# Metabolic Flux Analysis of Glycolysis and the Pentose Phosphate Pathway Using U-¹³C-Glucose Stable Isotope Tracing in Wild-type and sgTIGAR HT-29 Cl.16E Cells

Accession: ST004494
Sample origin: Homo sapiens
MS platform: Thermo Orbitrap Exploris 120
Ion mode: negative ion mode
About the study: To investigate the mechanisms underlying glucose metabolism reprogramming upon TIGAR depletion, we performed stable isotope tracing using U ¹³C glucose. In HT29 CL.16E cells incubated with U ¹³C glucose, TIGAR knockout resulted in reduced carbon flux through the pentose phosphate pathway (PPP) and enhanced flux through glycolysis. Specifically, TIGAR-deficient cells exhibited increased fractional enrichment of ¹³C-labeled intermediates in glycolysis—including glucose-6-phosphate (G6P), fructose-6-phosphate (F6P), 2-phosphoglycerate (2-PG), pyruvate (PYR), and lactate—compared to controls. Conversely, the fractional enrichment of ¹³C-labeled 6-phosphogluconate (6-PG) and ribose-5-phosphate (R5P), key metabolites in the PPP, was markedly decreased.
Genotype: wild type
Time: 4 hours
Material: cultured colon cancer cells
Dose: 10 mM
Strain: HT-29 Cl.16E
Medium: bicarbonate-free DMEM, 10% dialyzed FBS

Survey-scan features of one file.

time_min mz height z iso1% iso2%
6.26 614.9777 7.3e5 1 39 11
6.26 591.9930 6.5e5 - - -
6.26 786.4726 6.4e5 2 77 -
6.26 466.0020 5.7e5 1 31 19
6.26 278.8717 5.0e5 - - -
6.26 545.9684 4.3e5 1 26 -
6.26 265.4819 3.7e5 - - -
6.26 590.9886 3.6e5 - - -
6.26 807.4424 3.2e5 - - -
6.26 296.8822 2.8e5 - - -
6.26 550.9852 2.7e5 1 43 -
6.26 304.4705 2.6e5 2 62 -
6.26 265.1479 2.4e5 - - -
6.26 135.0442 2.2e5 - - -
6.26 158.9391 2.1e5 - - -
6.26 612.9403 2.1e5 - - -
6.26 396.9168 1.9e5 - - -
6.26 609.9609 1.4e6 - - -
6.26 528.4582 1.2e6 1 29 -
6.26 112.0517 7.6e5 - - -
6.26 781.4560 4.8e5 2 85 -
6.26 508.0115 2.7e5 - - -
6.26 534.4772 2.3e5 - - -
6.26 408.0116 2.2e5 - - -
6.26 306.9789 2.2e5 - - -
6.26 284.9782 2.0e5 - - -
6.27 530.9670 1.7e6 2 66 -
6.27 595.0021 7.4e5 1 28 33
6.27 797.4600 4.5e5 2 103 -
6.27 541.4567 4.4e5 2 59 -
6.27 805.9435 3.9e5 2 74 -
6.27 792.4433 3.3e5 - - -
6.27 346.0558 2.3e5 - - -
6.27 260.8609 1.8e5 - - -
6.27 217.0030 1.5e6 - - -
6.27 549.9399 7.7e5 - - -
6.27 625.9348 4.9e5 - - -
6.27 520.9845 4.4e5 - - -
6.27 806.9420 3.3e5 - - -
6.27 562.9060 3.2e5 - - -
